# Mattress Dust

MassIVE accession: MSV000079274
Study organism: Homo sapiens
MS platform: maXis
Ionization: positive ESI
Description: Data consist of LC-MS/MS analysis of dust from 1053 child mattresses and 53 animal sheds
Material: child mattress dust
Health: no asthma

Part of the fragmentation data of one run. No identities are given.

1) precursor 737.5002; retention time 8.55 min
(737.4988, 100)

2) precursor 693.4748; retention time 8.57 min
(693.4741, 100)

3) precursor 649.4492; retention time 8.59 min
(649.4487, 100)

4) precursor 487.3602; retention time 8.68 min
(429.3142, 4); (485.3441, 3); (487.3586, 100)

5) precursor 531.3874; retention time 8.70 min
(529.3683, 7); (531.3876, 100)

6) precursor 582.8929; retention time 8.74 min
(133.0841, 100); (144.0742, 40); (166.0889, 38); (177.1155, 52); (333.1847, 44); (377.2220, 43)

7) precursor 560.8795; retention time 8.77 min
(133.0860, 100); (144.0773, 83); (166.0888, 88); (177.1092, 96); (221.1441, 41); (289.1619, 47); (333.1881, 58); (334.1909, 49); (375.1972, 57); (377.2212, 65)
(421.2462, 59); (525.2970, 38)

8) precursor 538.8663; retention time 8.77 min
(133.0856, 78); (134.0864, 31); (144.0756, 70); (166.0917, 44); (177.1108, 100); (188.1009, 23); (221.1399, 54); (289.1570, 40); (333.1870, 65); (340.3202, 42)
(377.2148, 71); (401.2503, 24); (421.2364, 34); (537.2028, 30)

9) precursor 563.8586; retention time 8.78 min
(166.0891, 10); (282.2792, 18); (283.2769, 8); (333.1871, 8); (427.2029, 9); (465.2379, 10); (561.3949, 36); (563.8577, 100)

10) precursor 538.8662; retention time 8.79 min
(133.0854, 85); (144.0770, 87); (166.0899, 71); (177.1115, 100); (221.1340, 81); (232.1295, 45); (254.1421, 38); (289.1637, 49); (333.1897, 86); (340.3147, 33)
(375.1898, 38); (377.2117, 42); (413.2900, 34); (419.2298, 34)

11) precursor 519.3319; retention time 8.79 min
(133.0858, 7); (144.0771, 4); (162.9905, 2); (166.0896, 3); (177.1113, 5); (181.0035, 2); (233.0668, 2); (333.1896, 3); (357.2057, 2); (377.2157, 5)
(419.2281, 3); (463.2560, 2); (517.3679, 17); (519.3307, 100)

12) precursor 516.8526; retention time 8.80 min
(133.0860, 100); (144.0762, 42); (146.0934, 32); (166.0887, 39); (177.1107, 64); (178.1150, 29); (188.1018, 25); (221.1378, 32); (333.1887, 70); (359.2036, 29)
(375.2066, 26); (377.2115, 32); (413.2888, 21); (419.2197, 28)
